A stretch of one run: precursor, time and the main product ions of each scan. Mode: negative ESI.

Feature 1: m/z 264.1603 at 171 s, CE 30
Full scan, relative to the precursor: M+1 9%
```text
264.1603  100
127.1432  9
219.7217  9
72.9360  8
57.8571  8
119.4213  8
83.1706  8
```

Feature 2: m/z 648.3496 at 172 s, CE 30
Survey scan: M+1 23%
```text
141.0169  100
281.2488  10
95.0990  9
108.9279  8
```

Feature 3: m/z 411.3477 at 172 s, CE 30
```text
411.3519  100
203.4072  51
51.5368  50
98.2154  45
54.3038  45
52.7825  44
```

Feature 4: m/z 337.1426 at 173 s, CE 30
```text
183.9838  100
67.3700  96
63.8788  96
203.6991  95
98.0697  89
208.9884  86
83.7930  83
64.2010  82
```

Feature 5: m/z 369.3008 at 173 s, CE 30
```text
369.3044  100
59.0139  43
212.9314  19
106.3105  19
108.7693  17
139.4825  17
71.4772  16
63.1312  15
```

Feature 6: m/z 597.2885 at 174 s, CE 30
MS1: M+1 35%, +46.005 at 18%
```text
323.5414  100
354.2896  90
164.3208  85
359.8957  85
183.2014  82
```

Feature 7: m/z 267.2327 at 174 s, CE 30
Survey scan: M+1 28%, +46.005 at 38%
```text
267.2329  100
54.8399  7
66.1971  6
143.6824  6
125.1189  5
202.3166  5
100.4870  5
```

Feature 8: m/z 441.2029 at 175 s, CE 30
```text
441.2037  100
425.0759  25
397.3016  22
396.2994  21
59.0138  12
90.0584  6
215.0894  5
336.1424  5
```

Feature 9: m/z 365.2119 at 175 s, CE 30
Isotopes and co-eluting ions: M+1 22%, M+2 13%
```text
365.2130  100
66.5886  5
```

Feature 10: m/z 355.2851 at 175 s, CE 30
```text
355.2884  100
60.8328  65
68.8466  62
53.2366  60
350.2495  59
102.5710  56
231.4509  55
115.3823  55
80.4186  54
62.4647  53
54.2740  53
97.6048  51
56.4370  50
```

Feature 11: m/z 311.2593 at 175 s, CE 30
```text
311.2625  100
291.3427  23
70.9165  22
240.1313  19
57.9919  18
```

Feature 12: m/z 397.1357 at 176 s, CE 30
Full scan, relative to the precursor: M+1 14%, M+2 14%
```text
225.0077  100
96.3944  5
250.6716  5
51.1304  5
97.7613  5
```

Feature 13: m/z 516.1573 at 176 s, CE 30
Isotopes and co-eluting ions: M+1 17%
```text
61.9882  100
145.0352  29
213.1489  26
110.8697  22
```

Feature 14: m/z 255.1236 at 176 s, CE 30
```text
255.1224  100
205.1024  56
```

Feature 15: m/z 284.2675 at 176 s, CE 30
```text
284.2678  100
59.0138  17
87.0091  13
99.0454  9
104.0472  8
```

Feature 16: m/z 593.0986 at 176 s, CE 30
```text
100.9340  100
115.5753  90
293.4008  87
95.6796  83
145.0500  83
118.6780  80
```

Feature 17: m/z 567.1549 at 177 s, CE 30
```text
267.2327  100
492.3105  43
268.2374  37
112.9855  28
493.3117  13
61.9883  12
403.3054  12
234.8187  11
105.0128  10
```

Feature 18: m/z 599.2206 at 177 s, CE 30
```text
297.2450  100
145.0513  71
235.4982  34
474.3493  34
242.4949  33
139.7797  30
```

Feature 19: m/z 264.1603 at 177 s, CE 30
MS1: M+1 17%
```text
264.1607  100
59.0139  9
```

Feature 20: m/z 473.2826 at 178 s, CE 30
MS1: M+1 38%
```text
473.2828  100
59.0138  4
171.1028  3
127.0762  2
```

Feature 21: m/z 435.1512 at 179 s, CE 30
```text
59.0138  100
435.1531  99
57.0347  10
330.1990  9
```

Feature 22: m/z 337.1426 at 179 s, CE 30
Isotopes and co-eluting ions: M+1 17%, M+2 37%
```text
226.8918  100
151.6602  99
93.8353  99
73.8082  94
172.9678  93
145.2579  89
68.5202  83
192.9673  79
```

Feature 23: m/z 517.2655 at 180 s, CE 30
```text
59.0139  100
61.9883  66
79.4484  37
69.4493  36
112.6139  35
109.6700  32
```

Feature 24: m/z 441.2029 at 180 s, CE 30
```text
441.2037  100
396.2953  10
59.0138  8
397.3013  7
151.8131  4
345.1611  4
120.8481  4
51.9715  3
```

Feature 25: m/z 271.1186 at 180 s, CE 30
```text
271.1205  100
59.0139  64
183.1031  41
87.0091  39
227.1293  28
151.0325  26
139.0780  24
109.0152  22
```

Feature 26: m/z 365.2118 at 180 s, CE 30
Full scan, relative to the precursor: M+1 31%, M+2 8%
```text
365.2124  100
150.9888  9
229.8166  4
```

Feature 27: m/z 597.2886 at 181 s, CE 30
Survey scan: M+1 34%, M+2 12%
```text
121.0298  100
249.6139  100
```

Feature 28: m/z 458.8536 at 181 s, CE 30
```text
59.0138  100
80.9167  83
78.9188  47
285.9719  30
61.9886  29
286.9738  25
251.0413  19
66.0807  17
```

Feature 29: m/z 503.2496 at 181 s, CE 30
```text
59.0139  100
306.2527  78
109.8773  39
87.0089  39
```

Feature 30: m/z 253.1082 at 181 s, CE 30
```text
209.1550  100
159.8726  25
151.0749  24
133.1063  21
```

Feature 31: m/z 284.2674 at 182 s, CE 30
```text
284.2674  100
59.0138  15
249.1454  9
197.8055  9
```

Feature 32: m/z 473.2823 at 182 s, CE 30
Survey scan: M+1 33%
```text
59.0140  100
113.2654  37
138.4491  36
78.8335  31
83.6870  31
98.2050  30
55.3460  30
124.0339  29
```

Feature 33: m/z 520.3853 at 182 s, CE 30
```text
61.9883  100
255.2339  96
319.1971  39
373.2308  33
```

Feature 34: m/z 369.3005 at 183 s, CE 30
```text
369.3042  100
59.0138  23
199.9478  13
89.0553  13
```

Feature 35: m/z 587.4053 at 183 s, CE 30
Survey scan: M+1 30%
```text
288.2926  100
513.3710  23
288.3307  7
289.2955  7
158.9760  5
117.0777  5
174.0541  4
256.8511  4
288.2553  2
```

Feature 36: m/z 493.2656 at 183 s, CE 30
```text
59.0139  100
268.2374  64
61.9886  57
105.8925  36
97.0669  34
446.4610  33
52.9578  28
```

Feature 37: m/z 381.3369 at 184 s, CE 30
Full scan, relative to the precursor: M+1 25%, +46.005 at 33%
```text
381.3398  100
217.0049  21
69.6542  10
57.6518  10
96.2043  9
128.7442  8
84.9748  8
```

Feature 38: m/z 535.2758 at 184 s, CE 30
```text
281.2486  100
61.9884  31
402.7974  14
104.2807  13
117.4174  11
```

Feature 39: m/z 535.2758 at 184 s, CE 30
```text
59.0139  100
281.2498  64
61.9883  50
158.9749  40
148.0965  36
```

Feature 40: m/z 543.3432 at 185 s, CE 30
```text
288.2940  100
543.3439  29
59.0140  28
61.9882  24
112.9865  22
```

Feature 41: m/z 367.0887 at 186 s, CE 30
```text
367.0887  100
351.0569  15
104.8515  11
100.9567  9
```

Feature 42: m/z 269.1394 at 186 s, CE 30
```text
269.1401  100
92.0814  71
```

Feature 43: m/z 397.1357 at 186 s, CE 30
```text
225.0077  100
59.0139  36
87.0082  26
323.8451  23
173.1118  21
330.6700  20
```

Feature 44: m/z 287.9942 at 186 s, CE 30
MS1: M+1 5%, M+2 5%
```text
59.0138  100
227.9738  18
203.9744  15
229.7628  5
```

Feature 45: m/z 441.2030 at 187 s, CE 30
```text
441.2031  100
59.0140  10
396.3029  9
397.3004  8
139.0456  7
316.8159  7
348.9664  6
341.3520  6
258.2538  6
310.9144  6
```

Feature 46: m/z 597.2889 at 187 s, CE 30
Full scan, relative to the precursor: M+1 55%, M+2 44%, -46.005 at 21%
```text
80.1686  100
163.5952  96
69.1638  95
118.2557  94
96.2946  89
389.8475  84
63.8058  84
79.6078  82
```

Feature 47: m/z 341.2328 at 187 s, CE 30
```text
341.2310  100
59.0139  74
259.1179  54
108.0650  42
140.9211  42
```

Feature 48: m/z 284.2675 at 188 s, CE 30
```text
284.2679  100
59.0138  11
253.9925  10
119.0143  9
```

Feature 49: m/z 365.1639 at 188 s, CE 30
```text
150.9884  100
109.9470  12
213.0672  11
```

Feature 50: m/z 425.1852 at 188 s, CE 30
```text
150.9889  100
365.1648  48
350.9385  12
130.0641  12
143.1274  11
```

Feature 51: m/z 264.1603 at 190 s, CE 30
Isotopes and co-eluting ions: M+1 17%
```text
264.1605  100
190.6864  12
133.2117  12
221.1569  11
167.0578  11
```

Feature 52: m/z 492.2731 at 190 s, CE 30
```text
59.0140  100
199.9469  80
61.9883  78
185.8955  69
89.0917  56
```

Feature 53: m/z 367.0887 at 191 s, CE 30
```text
367.0890  100
351.0584  15
51.9986  6
246.1550  6
220.9205  6
231.0209  6
161.8384  6
```

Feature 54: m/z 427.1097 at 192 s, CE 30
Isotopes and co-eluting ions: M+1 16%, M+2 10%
```text
367.0888  100
59.0138  97
368.0857  7
```

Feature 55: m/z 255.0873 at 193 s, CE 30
```text
203.1244  100
```

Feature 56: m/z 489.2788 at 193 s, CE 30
```text
283.1106  100
59.0139  18
87.0090  14
207.0424  11
```

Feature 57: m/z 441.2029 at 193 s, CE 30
```text
441.2036  100
59.0138  9
396.2985  7
381.3401  6
397.2950  6
99.0673  5
223.9308  4
51.9990  4
```

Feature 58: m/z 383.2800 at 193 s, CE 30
```text
383.2779  100
59.0139  41
155.6830  38
337.5524  36
74.2728  31
```

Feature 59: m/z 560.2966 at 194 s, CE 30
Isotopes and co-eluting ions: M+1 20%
```text
281.2486  100
478.2939  17
282.2515  5
281.2093  5
214.0490  3
478.2158  3
428.8952  2
196.0385  2
218.0689  2
```

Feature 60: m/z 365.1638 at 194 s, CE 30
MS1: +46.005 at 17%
```text
150.9886  100
156.2196  12
191.3421  11
90.9952  11
244.8674  10
```

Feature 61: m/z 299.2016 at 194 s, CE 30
```text
299.2018  100
59.0139  9
217.0034  5
87.0086  5
224.9923  4
130.1410  4
291.9620  4
229.9423  4
```

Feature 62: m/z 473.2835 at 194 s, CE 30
```text
473.2822  100
59.0138  24
87.0088  7
143.0707  5
143.0370  5
```

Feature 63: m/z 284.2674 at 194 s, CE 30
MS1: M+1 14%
```text
284.2675  100
261.0321  8
225.0330  8
136.0071  7
```

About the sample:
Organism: Caenorhabditis elegans
Acquired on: Thermo Orbitrap ID-X Tribrid
Study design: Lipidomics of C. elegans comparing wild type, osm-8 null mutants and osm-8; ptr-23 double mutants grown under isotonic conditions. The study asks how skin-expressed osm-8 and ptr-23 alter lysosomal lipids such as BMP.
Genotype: osm-8(dr170) mutant
Method: negative mode lipidomics, C18
Time: day 1 adult
Medium: NGM plates with OP50, 51 mM NaCl
Material: whole worms (day 1 adults)
Study: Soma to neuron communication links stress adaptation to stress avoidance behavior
